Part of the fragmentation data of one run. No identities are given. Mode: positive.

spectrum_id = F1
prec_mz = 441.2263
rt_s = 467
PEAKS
139.113  0.052
142.937  0.113
161.132  0.084
217.202  0.055
277.214  0.052
339.221  0.061
355.248  0.052
425.308  0.065
439.339  0.417
441.223  1.000
//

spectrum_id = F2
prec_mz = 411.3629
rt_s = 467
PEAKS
105.033  0.149
149.059  0.556
150.062  0.084
151.064  0.050
157.102  0.052
227.201  0.872
228.202  0.129
394.354  0.048
396.421  0.049
411.362  1.000
//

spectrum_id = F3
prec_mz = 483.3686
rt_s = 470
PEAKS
125.098  0.047
141.113  0.068
171.100  0.133
189.116  0.053
227.128  0.126
363.272  0.056
435.371  0.076
480.389  0.063
481.365  0.535
483.369  1.000
//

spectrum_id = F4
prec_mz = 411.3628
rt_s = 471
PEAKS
107.053  0.048
174.990  0.041
327.184  0.111
329.180  0.059
345.188  0.069
347.187  0.048
363.202  0.063
381.213  0.056
394.325  0.041
411.361  1.000
//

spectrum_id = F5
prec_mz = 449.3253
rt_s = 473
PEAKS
106.037  0.056
123.022  0.056
141.958  0.063
147.119  0.102
177.088  0.130
245.222  0.056
327.182  0.076
328.177  0.058
368.206  0.058
449.325  1.000
//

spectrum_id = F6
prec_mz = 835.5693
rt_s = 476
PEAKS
417.297  1.000
418.300  0.372
419.305  0.056
441.261  0.474
442.264  0.103
//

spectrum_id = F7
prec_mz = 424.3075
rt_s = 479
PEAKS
105.033  0.205
123.081  0.062
133.082  0.073
149.059  0.498
150.061  0.060
152.139  0.085
159.119  0.060
241.216  1.000
242.219  0.145
405.355  0.078
//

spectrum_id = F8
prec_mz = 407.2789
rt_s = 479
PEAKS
105.035  0.073
141.163  0.043
145.101  0.048
149.059  0.168
195.122  0.047
224.974  0.045
241.217  0.323
242.215  0.126
365.192  0.061
405.297  1.000
//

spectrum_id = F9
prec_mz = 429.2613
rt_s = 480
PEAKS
95.086  0.065
107.084  0.060
151.077  0.062
242.203  0.062
275.274  0.106
309.271  0.098
413.394  0.065
415.150  0.070
427.359  0.202
429.261  1.000
//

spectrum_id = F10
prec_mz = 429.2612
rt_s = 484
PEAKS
97.072  0.072
139.073  0.072
155.079  0.085
159.119  0.075
181.062  0.072
305.290  0.075
309.275  0.103
394.342  0.072
427.351  0.091
429.262  1.000
//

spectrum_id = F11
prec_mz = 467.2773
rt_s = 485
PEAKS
144.995  0.066
179.136  0.076
195.098  0.101
209.084  0.064
296.292  0.076
309.232  0.069
429.336  0.079
465.326  0.093
465.358  0.120
467.275  1.000
//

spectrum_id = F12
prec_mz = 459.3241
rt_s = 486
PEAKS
105.033  0.112
111.082  0.104
149.058  0.156
153.092  0.132
322.190  0.100
417.332  0.104
427.365  0.144
429.272  0.100
456.353  0.140
459.320  1.000
//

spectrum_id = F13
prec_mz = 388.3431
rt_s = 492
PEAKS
99.043  0.049
107.071  0.047
145.120  0.133
163.130  0.053
191.179  0.055
209.189  0.103
253.215  1.000
254.217  0.219
349.275  0.065
371.316  0.048
//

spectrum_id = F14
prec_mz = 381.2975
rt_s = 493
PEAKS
95.084  0.029
119.083  0.045
130.081  0.027
131.084  0.033
133.101  0.034
139.146  0.027
159.120  0.042
241.167  0.033
242.219  0.036
381.297  1.000
//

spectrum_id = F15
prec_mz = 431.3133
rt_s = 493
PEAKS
98.070  0.060
105.036  0.093
131.089  0.076
149.026  0.057
149.059  0.102
188.138  0.060
267.232  0.202
428.362  0.114
429.169  0.126
431.314  1.000
//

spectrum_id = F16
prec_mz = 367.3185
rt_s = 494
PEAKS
243.097  0.047
365.136  1.000
365.308  0.081
367.316  0.163
//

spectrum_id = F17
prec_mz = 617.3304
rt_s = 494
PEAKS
142.938  0.040
151.034  0.029
221.078  0.028
239.088  0.045
493.352  0.024
497.381  0.049
498.388  0.029
537.380  0.023
606.934  0.028
617.330  1.000
//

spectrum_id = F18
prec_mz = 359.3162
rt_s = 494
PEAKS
105.033  0.403
106.036  0.113
145.127  0.063
163.075  1.000
164.081  0.166
207.055  0.048
240.970  0.046
241.216  0.141
242.217  0.156
357.207  0.046
//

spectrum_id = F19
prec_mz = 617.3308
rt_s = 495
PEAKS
227.201  0.080
309.275  0.082
497.376  0.096
498.383  0.082
513.387  0.093
606.940  0.104
609.423  0.140
615.406  0.091
615.453  0.173
617.329  1.000
//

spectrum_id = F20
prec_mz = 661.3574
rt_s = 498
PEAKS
142.940  0.063
195.057  0.087
239.086  0.049
309.127  0.035
497.376  0.037
541.400  0.134
542.413  0.037
641.477  0.036
659.443  0.056
661.357  1.000
//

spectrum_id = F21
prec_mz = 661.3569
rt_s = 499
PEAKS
241.087  0.058
301.704  0.068
309.131  0.109
309.256  0.063
497.419  0.058
541.409  0.253
542.404  0.088
581.395  0.105
659.443  0.078
661.360  1.000
//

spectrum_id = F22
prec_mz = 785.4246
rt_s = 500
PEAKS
365.136  1.000
366.136  0.564
419.314  0.317
420.318  0.158
443.279  0.469
444.281  0.155
686.534  0.106
687.528  0.116
691.494  0.446
692.494  0.238
//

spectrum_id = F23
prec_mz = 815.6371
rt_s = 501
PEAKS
415.358  0.045
419.311  1.000
420.316  0.507
421.321  0.114
429.278  0.047
779.572  0.041
//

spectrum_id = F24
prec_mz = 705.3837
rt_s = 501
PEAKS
239.089  0.144
269.249  0.172
365.137  0.190
366.131  0.172
585.431  0.279
586.441  0.147
587.435  0.104
702.492  0.098
703.481  0.092
705.381  1.000
//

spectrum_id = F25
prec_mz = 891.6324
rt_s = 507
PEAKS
369.373  0.101
387.266  0.084
445.329  1.000
446.332  0.360
447.328  0.168
448.336  0.119
469.289  0.720
470.296  0.241
471.298  0.098
887.574  0.087
//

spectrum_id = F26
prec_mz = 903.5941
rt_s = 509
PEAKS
111.075  0.040
457.294  1.000
458.293  0.201
459.288  0.074
469.291  0.708
470.296  0.228
471.295  0.042
562.433  0.048
//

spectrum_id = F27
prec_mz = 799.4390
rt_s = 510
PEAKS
243.101  0.068
303.150  0.056
365.136  1.000
366.138  0.493
405.387  0.054
457.293  0.345
458.295  0.190
514.328  0.062
548.459  0.056
796.555  0.070
//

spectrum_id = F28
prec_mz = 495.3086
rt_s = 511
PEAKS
109.101  0.064
127.073  0.032
127.111  0.037
143.105  0.027
151.114  0.027
177.090  0.033
209.152  0.074
227.164  0.068
355.263  0.081
495.308  1.000
//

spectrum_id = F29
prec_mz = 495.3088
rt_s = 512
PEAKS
139.111  0.029
143.113  0.027
165.089  0.052
177.094  0.034
195.098  0.051
209.153  0.035
210.155  0.040
355.262  0.047
493.345  0.028
495.308  1.000
//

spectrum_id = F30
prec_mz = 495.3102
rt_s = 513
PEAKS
95.053  0.049
105.036  0.063
143.107  0.053
227.157  0.088
245.223  0.075
262.258  0.051
300.291  0.079
492.370  0.100
493.309  0.094
495.309  1.000
//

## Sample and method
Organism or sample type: Homo sapiens
Mass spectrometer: maXis
Study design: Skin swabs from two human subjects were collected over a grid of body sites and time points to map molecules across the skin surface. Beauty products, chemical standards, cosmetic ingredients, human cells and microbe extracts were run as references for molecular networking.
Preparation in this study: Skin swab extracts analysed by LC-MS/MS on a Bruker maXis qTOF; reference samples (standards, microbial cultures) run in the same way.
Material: skin swab
Study: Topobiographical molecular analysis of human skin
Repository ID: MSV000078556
